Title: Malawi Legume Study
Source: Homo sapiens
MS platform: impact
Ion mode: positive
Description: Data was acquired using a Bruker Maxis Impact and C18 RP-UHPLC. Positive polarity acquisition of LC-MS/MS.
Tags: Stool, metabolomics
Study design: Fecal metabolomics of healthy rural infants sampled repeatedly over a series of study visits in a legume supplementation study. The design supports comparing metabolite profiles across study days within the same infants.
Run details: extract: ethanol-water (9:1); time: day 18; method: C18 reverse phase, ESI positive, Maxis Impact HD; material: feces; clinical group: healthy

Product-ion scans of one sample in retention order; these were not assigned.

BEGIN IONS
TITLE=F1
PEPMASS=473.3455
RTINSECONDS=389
85.1005 71
106.0309 74
152.9706 71
179.0241 99
193.0011 74
225.8674 77
239.1406 87
268.9675 99
271.0101 65
300.2599 71
306.0785 68
325.4034 74
331.2183 84
338.2832 84
376.9931 84
386.1420 93
407.1426 84
433.1797 74
447.2020 68
470.3451 99
471.2916 99
473.3451 999
END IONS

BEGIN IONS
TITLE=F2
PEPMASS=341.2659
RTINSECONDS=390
84.0803 999
120.0399 787
121.0312 969
143.1078 999
163.0788 515
180.9593 605
190.0453 666
197.9486 605
202.0361 484
246.9883 605
247.2024 605
267.0891 787
282.9908 575
287.2176 515
289.1979 696
294.9313 575
301.2083 545
308.0226 515
339.1718 666
END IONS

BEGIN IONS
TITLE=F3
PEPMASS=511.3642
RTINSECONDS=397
86.0932 50
98.9852 41
104.1056 407
116.9929 35
125.0019 78
133.0898 38
135.0943 41
142.0240 38
142.0379 75
155.1417 35
168.0508 48
184.0745 999
198.9785 35
228.1345 50
337.2729 130
343.0184 51
371.2156 45
402.0255 45
434.0562 53
445.2529 38
492.3405 75
511.3623 352
END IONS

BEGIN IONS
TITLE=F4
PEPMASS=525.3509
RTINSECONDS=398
81.0237 80
87.0451 63
95.0838 83
104.1025 124
106.0511 61
117.0864 117
128.9554 97
184.0732 210
244.0118 78
267.0504 58
273.1819 78
334.9126 66
339.2922 76
341.3121 234
434.2462 66
446.2867 107
465.2262 58
508.2931 127
509.4212 68
522.3534 344
523.3739 319
525.3527 999
END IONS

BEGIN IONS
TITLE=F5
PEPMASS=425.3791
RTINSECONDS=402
85.0278 999
86.0323 229
95.0844 266
100.9499 220
134.9888 211
149.0081 192
161.0248 220
168.0152 165
173.0491 211
177.1665 156
251.0385 321
257.2222 174
259.2443 192
269.1743 220
311.2292 431
356.9582 321
367.2817 403
369.1876 192
370.0539 202
407.3697 183
413.9897 174
421.0330 293
END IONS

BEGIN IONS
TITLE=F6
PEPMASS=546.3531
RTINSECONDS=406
104.1068 76
117.0896 73
119.0890 76
125.0985 76
145.0077 109
146.9829 328
184.0744 149
232.8760 85
303.2884 94
323.0119 79
341.3112 82
404.9538 82
409.1552 88
461.2690 76
469.0145 94
476.9106 94
484.2859 97
487.2845 82
535.0656 79
543.3613 140
544.3550 164
546.3588 999
END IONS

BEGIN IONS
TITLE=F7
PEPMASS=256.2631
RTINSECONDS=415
95.0475 60
102.0944 46
105.0677 68
109.1011 79
128.9584 54
139.1186 60
195.1359 62
209.1112 87
210.0110 65
220.1336 84
221.1498 52
232.1414 95
232.9106 60
239.2419 76
256.2662 999
END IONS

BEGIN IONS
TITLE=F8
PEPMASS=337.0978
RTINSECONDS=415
104.0908 999
142.9733 432
172.9506 594
201.0723 459
203.0555 648
220.9378 567
237.1461 594
309.9057 702
314.1827 567
335.3072 675
END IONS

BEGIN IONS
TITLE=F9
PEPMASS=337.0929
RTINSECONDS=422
114.0889 909
135.1174 999
139.0833 848
149.0114 545
158.9645 757
223.2062 848
230.1257 727
248.1434 787
251.2005 787
275.1384 575
282.1142 999
296.0467 666
301.0968 878
321.3100 666
334.9946 484
335.1830 636
335.2151 878
END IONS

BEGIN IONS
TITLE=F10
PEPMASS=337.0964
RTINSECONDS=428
168.8679 847
219.0604 696
237.1344 696
239.0565 515
257.2052 999
278.8846 605
319.1035 727
319.2981 727
335.1938 999
END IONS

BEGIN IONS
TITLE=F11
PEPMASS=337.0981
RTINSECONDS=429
140.9777 480
143.0198 423
152.9722 404
153.9888 423
157.9852 557
163.0079 557
166.9797 673
189.0040 999
190.9984 404
204.0262 442
207.9476 346
217.0272 346
226.0446 442
239.0345 500
239.0731 865
243.0344 327
291.1030 384
319.1564 423
319.1975 788
320.0322 307
331.1327 404
END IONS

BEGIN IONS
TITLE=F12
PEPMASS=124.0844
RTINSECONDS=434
119.9727 33
124.0865 999
END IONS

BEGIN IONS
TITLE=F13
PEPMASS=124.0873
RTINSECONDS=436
123.0539 45
123.0945 131
124.0863 999
END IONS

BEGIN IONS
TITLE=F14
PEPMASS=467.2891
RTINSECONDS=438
124.9980 56
125.1214 56
128.9613 64
143.0288 58
155.0117 154
193.1509 69
294.1935 89
294.2582 75
294.3169 999
295.3211 276
296.3246 75
312.3260 187
313.2801 114
314.2813 131
325.0569 56
348.1403 60
392.2983 249
423.2904 60
425.3057 75
442.9950 58
448.3230 131
449.3188 71
END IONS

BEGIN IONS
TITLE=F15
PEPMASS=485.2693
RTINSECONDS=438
81.0693 78
83.0837 94
84.9601 75
173.0161 122
201.1864 100
239.2324 150
313.1320 75
313.2312 156
313.2778 999
314.2733 337
319.6705 78
321.1162 69
332.7817 69
341.3017 184
342.3011 97
393.2390 72
437.3329 91
441.3181 84
445.2712 406
464.3643 78
466.4206 100
482.3228 84
END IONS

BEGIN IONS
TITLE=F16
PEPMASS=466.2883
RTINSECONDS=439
75.0468 150
90.9773 110
97.1063 183
155.0090 130
163.0761 126
198.0527 126
294.3165 999
295.3224 492
296.3126 162
308.0785 138
312.3282 337
387.2176 126
392.2946 264
393.2538 130
393.3581 126
423.3006 199
425.3058 195
448.3241 317
449.2662 118
450.3153 228
460.0741 138
464.3438 187
END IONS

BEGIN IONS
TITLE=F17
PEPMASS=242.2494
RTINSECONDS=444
143.0450 51
201.1130 54
205.1284 41
242.2505 999
END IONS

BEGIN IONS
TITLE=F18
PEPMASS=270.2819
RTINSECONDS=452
81.0723 80
85.0987 130
97.1066 86
138.1016 58
178.0481 39
195.0104 45
224.9863 43
230.1397 56
270.2821 999
END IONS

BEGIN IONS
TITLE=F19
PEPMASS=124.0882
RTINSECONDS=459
83.0393 41
124.0874 999
END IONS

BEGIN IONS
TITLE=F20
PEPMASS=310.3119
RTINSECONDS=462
83.0845 74
86.0967 90
90.9772 81
93.0725 87
97.1000 184
123.1125 90
129.0981 81
135.1111 87
137.0986 68
167.1860 103
184.1393 103
184.8910 71
218.8713 148
223.0557 71
224.2010 100
234.8853 71
255.0638 93
258.1248 87
273.2448 71
280.0932 119
294.2595 100
310.3141 999
END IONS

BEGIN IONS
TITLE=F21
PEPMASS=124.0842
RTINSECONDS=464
83.0601 61
90.9455 37
96.1177 33
101.9489 46
124.0862 999
END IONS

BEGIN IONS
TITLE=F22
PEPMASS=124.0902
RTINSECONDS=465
115.9665 27
124.0869 999
END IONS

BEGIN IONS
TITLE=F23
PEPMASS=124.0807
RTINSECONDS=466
84.0575 999
END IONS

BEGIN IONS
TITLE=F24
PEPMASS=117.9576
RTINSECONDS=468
94.9462 999
END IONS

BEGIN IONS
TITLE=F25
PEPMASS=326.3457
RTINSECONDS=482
83.0842 65
89.0608 81
103.0778 74
111.0752 81
111.0969 68
131.9741 59
165.1632 71
192.9767 65
209.9895 56
247.2264 62
256.2653 59
261.8930 93
267.2566 102
268.2735 65
271.9379 90
281.8968 74
285.2808 999
286.2892 62
292.8340 65
303.2866 341
324.2766 105
326.3444 726
END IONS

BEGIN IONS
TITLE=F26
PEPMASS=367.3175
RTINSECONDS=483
86.8710 92
164.9324 63
190.0952 36
197.9694 49
209.0424 65
223.2269 58
237.9925 56
252.8731 49
293.1272 40
309.2097 49
365.1430 440
367.3147 999
END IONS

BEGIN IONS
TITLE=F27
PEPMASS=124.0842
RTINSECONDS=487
84.0557 27
107.0601 26
116.9736 29
124.0864 999
END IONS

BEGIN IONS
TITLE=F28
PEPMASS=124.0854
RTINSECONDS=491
84.0533 14
97.0710 22
124.0871 999
END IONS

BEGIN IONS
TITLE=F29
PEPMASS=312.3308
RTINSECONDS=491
149.0631 999
158.9593 399
162.9047 599
184.8880 579
185.8889 360
187.1893 459
239.1502 399
243.8334 459
256.2695 340
270.2729 559
310.1288 419
END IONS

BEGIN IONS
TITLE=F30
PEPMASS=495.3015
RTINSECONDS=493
95.0834 57
122.9912 59
169.0345 31
171.0142 31
184.0740 137
184.8946 91
208.8940 49
211.0841 41
226.9462 42
282.8245 64
313.2687 52
347.7777 33
355.1906 38
374.8048 33
413.3305 34
428.9926 33
436.9176 42
457.8828 47
474.3843 33
479.0346 34
493.1952 46
495.2994 999
END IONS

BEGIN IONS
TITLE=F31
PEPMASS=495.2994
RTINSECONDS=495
82.9434 89
86.0957 64
108.0857 83
184.0774 223
184.8914 57
198.9756 60
226.9538 76
242.2896 54
284.8091 64
300.2575 60
311.0196 57
357.1460 80
371.8454 83
492.5634 181
493.2448 73
493.3623 64
495.2973 999
END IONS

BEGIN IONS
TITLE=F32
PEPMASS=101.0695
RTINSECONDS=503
84.0762 60
85.0642 41
89.0005 131
101.0706 999
END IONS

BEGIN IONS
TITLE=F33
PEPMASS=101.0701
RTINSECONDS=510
78.0533 59
83.0827 51
98.0123 102
101.0706 999
END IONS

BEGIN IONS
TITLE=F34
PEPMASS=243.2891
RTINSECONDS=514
85.1001 528
184.8865 440
202.9975 216
238.8831 160
243.2921 999
END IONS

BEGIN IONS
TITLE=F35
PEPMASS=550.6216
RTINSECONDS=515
90.9766 27
131.0707 41
146.9795 31
184.0766 31
185.0975 28
190.8883 46
206.1182 31
241.8614 27
244.9998 26
296.2535 66
298.3486 140
342.2250 41
343.2379 31
350.7039 34
369.3492 27
493.3148 36
508.8096 28
530.3264 31
546.3181 30
547.4108 29
548.6117 30
550.6286 999
END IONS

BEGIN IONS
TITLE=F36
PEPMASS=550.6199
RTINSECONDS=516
90.9732 28
117.0839 25
140.0661 26
233.0273 27
276.9862 32
282.2776 31
285.8196 27
298.3458 87
301.0514 39
301.3595 27
314.0991 22
368.9779 28
372.1805 28
381.0627 34
382.7422 25
384.7464 29
394.4187 22
439.2908 22
484.6920 33
511.7156 26
530.4791 27
550.6279 999
END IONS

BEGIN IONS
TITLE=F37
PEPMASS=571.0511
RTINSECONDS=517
80.9482 94
81.0645 137
85.0988 94
128.9534 90
134.0474 129
186.1283 187
200.9484 172
233.0350 121
233.9108 105
244.1710 94
296.8689 98
336.9250 121
366.7990 125
401.8722 98
443.1569 101
473.2620 94
474.9950 98
478.8697 121
509.1810 105
568.4386 94
568.5718 179
571.0523 999
END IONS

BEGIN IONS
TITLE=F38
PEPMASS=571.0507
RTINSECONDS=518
80.9454 53
117.0912 89
120.9628 53
164.0125 43
184.9450 79
186.1291 46
233.1572 70
236.9016 48
300.2586 50
320.8336 53
336.9563 51
352.8145 51
363.9080 46
381.2196 46
388.8589 43
402.7469 53
414.7900 44
422.4088 44
456.6768 44
539.0436 50
569.4443 114
571.0545 999
END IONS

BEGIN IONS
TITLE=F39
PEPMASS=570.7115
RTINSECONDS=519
87.0462 57
133.9733 41
175.1267 53
178.9026 41
190.9035 94
206.1409 57
233.0218 46
234.0865 59
284.7973 78
301.1973 44
336.8962 69
342.7797 126
346.0152 43
349.2549 48
363.8124 68
378.1271 41
427.8088 59
534.5051 48
545.3671 50
546.1820 87
554.3561 55
570.7190 999
END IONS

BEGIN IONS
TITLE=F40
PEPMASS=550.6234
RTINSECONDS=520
84.9627 30
90.9765 46
115.0742 53
155.0294 32
155.1044 30
162.9121 42
184.8806 31
264.2551 32
286.9725 36
298.3412 45
299.3486 110
315.0040 29
338.3825 34
343.7671 31
369.7757 32
384.7552 27
402.7543 30
411.9469 35
444.7189 55
489.2842 27
524.9147 34
550.6290 999
END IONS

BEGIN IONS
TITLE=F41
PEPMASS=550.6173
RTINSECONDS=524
83.0834 144
108.0836 215
150.0189 183
216.9233 320
236.9101 183
259.1825 255
264.7088 300
284.8217 365
289.1909 189
296.3298 209
298.3483 999
329.1496 170
334.3272 176
345.2462 150
359.9924 144
383.0157 144
402.7501 189
412.7511 163
417.0822 183
450.9844 157
521.4303 202
548.5244 170
END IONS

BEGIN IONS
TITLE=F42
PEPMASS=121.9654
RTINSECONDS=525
95.0492 122
119.5153 134
121.9648 999
END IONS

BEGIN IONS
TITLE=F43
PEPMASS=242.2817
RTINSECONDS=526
85.0998 115
146.0761 46
184.8837 34
220.8662 44
223.2106 55
224.0975 44
242.2833 999
END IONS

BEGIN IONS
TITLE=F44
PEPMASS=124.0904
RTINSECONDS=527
83.0610 999
107.0619 329
116.9721 250
END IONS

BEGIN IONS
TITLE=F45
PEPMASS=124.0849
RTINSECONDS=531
83.0611 10
116.9633 7
124.0867 999
END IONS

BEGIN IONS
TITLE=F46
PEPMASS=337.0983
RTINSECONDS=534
123.0400 999
128.9566 562
166.9622 749
175.1367 562
184.8942 687
190.9040 500
194.1961 874
196.8588 562
198.8545 781
198.9939 718
208.8990 843
209.1222 655
335.1671 843
335.2292 749
END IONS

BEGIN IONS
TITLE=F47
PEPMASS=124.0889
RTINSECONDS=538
83.0601 22
108.0666 11
124.0862 999
END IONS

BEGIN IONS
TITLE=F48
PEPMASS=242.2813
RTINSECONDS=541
85.0957 70
107.9642 96
172.9698 56
180.9450 42
184.8877 36
212.0225 46
226.1765 48
231.8629 48
239.8656 32
242.2847 999
END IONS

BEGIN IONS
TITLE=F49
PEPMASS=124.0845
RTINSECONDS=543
83.0603 40
84.0586 11
115.9609 9
122.0975 11
124.0865 999
END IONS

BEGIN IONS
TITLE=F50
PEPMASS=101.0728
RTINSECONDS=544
97.0062 53
98.0059 203
101.0699 999
END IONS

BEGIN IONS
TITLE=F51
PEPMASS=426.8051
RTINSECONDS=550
80.9474 80
82.9471 73
85.0275 67
90.9748 999
131.0858 118
137.1241 64
158.9656 76
159.0679 57
165.0954 73
168.9828 60
184.8886 140
190.9108 73
192.9005 70
209.9209 83
266.3180 95
284.8153 92
299.1382 67
301.0104 95
356.9028 60
357.8055 70
383.7381 70
425.2993 92
END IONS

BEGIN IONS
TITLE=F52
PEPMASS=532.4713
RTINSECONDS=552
80.9462 78
90.9761 265
124.0487 75
146.9175 104
158.9639 280
159.9606 75
184.8875 83
192.9016 116
226.9529 716
236.2445 98
264.2639 83
268.8279 78
269.7086 75
273.9574 78
282.2123 81
291.2235 78
292.8534 101
331.3115 86
447.5457 75
506.3321 83
529.3594 107
532.4758 999
END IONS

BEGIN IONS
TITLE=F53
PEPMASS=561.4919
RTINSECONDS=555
80.9502 82
157.1265 97
158.9611 384
184.8821 61
190.8994 91
226.9499 533
282.2776 97
310.3036 134
326.8737 219
327.3486 76
365.0134 88
395.1597 73
496.9803 85
503.2974 67
515.3049 64
519.0048 100
521.0100 67
525.0296 79
558.4806 250
559.3838 393
559.5156 999
561.4890 369
END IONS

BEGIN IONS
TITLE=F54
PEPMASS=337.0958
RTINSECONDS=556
80.9485 432
99.1165 545
111.0836 817
123.0365 545
134.9985 590
141.1196 545
169.0327 999
188.9112 590
200.9529 659
203.0546 886
219.1324 522
335.1756 409
335.2250 454
335.2786 409
END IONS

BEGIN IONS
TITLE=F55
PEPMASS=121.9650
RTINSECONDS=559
81.0448 95
82.0674 83
82.0844 52
121.9662 999
END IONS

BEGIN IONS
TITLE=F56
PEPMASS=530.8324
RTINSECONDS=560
89.0594 53
90.9756 440
147.0942 61
148.0164 68
155.9552 53
158.9655 339
184.8867 76
190.9024 111
191.8978 58
208.9154 106
220.8968 101
226.9520 999
227.9562 61
270.9764 73
276.8872 56
296.9925 61
336.8007 61
342.8210 61
394.9693 66
401.0716 56
483.8032 58
528.9761 83
END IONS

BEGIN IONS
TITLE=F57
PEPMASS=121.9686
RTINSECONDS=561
84.0561 107
121.9648 999
END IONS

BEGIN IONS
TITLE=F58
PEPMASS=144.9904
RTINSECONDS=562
121.9656 999
122.9689 36
123.9636 71
131.9610 117
END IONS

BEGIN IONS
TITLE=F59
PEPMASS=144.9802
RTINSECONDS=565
121.9656 999
122.9677 26
123.9603 24
131.9598 128
144.9809 190
END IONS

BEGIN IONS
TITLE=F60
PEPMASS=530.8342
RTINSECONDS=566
80.9516 84
90.9763 159
120.9865 64
137.0540 45
158.9612 172
177.1134 43
190.1014 54
190.9060 47
192.9089 54
226.9526 999
227.9479 97
252.8843 43
257.0671 49
268.9578 69
284.9311 45
322.9689 86
335.8835 52
415.9618 47
420.8210 88
452.9675 64
491.0760 69
496.3379 54
END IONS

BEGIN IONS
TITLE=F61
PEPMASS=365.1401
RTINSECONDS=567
80.9467 142
90.9761 271
118.0501 71
129.9875 65
132.9774 65
139.0445 65
158.9600 291
160.9738 65
170.0358 68
184.8897 191
226.9546 259
236.0553 91
253.1411 71
253.8635 61
272.1314 71
281.0111 71
305.1677 71
309.1719 74
320.8712 71
326.9937 110
363.2186 145
365.1361 999
END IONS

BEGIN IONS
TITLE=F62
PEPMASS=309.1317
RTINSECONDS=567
80.9481 45
82.9430 68
105.9538 50
106.9519 47
123.0399 134
151.0223 121
172.9667 79
184.8935 66
190.8909 82
195.9715 66
202.0023 95
240.9842 47
241.0437 50
242.8492 53
248.1317 66
264.9603 53
270.1540 47
277.1466 87
289.2495 50
307.2288 74
307.2571 66
309.1275 999
END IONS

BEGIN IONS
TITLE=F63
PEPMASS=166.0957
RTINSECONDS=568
84.0419 222
85.0753 82
108.0548 52
120.0794 73
123.0936 55
124.0868 500
125.0807 128
125.1054 73
129.0737 85
129.9664 58
148.0699 55
149.0900 61
166.0972 999
END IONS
